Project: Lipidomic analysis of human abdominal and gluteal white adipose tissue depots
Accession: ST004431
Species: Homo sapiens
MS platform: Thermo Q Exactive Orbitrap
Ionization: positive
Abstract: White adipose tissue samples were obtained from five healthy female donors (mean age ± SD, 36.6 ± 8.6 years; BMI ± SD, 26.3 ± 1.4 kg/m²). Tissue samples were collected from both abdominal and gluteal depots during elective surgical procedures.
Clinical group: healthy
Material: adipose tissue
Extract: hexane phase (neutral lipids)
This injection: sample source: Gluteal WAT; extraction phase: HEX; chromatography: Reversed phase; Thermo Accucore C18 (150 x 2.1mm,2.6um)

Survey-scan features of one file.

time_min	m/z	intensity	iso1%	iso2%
11.88	740.6042	6.9e4	-	-
11.92	384.2081	7.2e5	-	-
11.92	670.5625	2.5e5	38	-
11.92	675.5179	1.6e5	-	-
11.97	660.5576	8.4e5	47	-
11.97	429.2408	6.6e5	-	-
11.97	665.5132	5.7e5	35	-
11.97	634.5415	5.3e5	-	-
11.97	659.5052	4.9e5	-	-
11.97	639.4973	3.5e5	-	-
11.97	683.4844	3.4e5	-	-
11.97	1148.3275	1.9e5	-	-
11.97	714.5898	1.1e5	-	-
11.97	459.3029	8.6e4	-	-
12.01	631.4711	1.5e6	42	-
12.01	710.4742	7.8e5	47	-
12.01	339.2897	7.1e5	-	-
12.01	311.2583	5.6e5	-	-
12.01	623.3692	3.4e5	-	-
12.01	676.5309	3.1e5	-	-
12.01	285.2428	2.4e5	-	-
12.01	425.3659	7.2e4	-	-
12.01	513.4197	6.8e4	-	-
12.01	504.3619	6.6e4	-	-
12.05	605.4553	1.2e6	40	-
12.05	549.4884	4.8e5	34	-
12.05	657.4686	3.8e5	-	-
12.05	744.1707	3.6e5	75	47
12.05	628.5324	2.3e5	-	-
12.05	567.4988	1.4e5	-	-
12.05	674.4591	1.3e5	-	-
12.05	537.3572	9.5e4	-	-
12.05	408.2311	8.7e4	-	-
12.05	356.2892	8.6e4	-	-
12.10	558.5104	6.2e5	-	-
12.10	633.4894	5.3e5	-	-
12.10	696.5776	1.7e5	-	-
12.10	352.2465	1.4e5	-	-
12.10	722.5943	1.1e5	-	-
12.10	514.3770	9.4e4	-	-
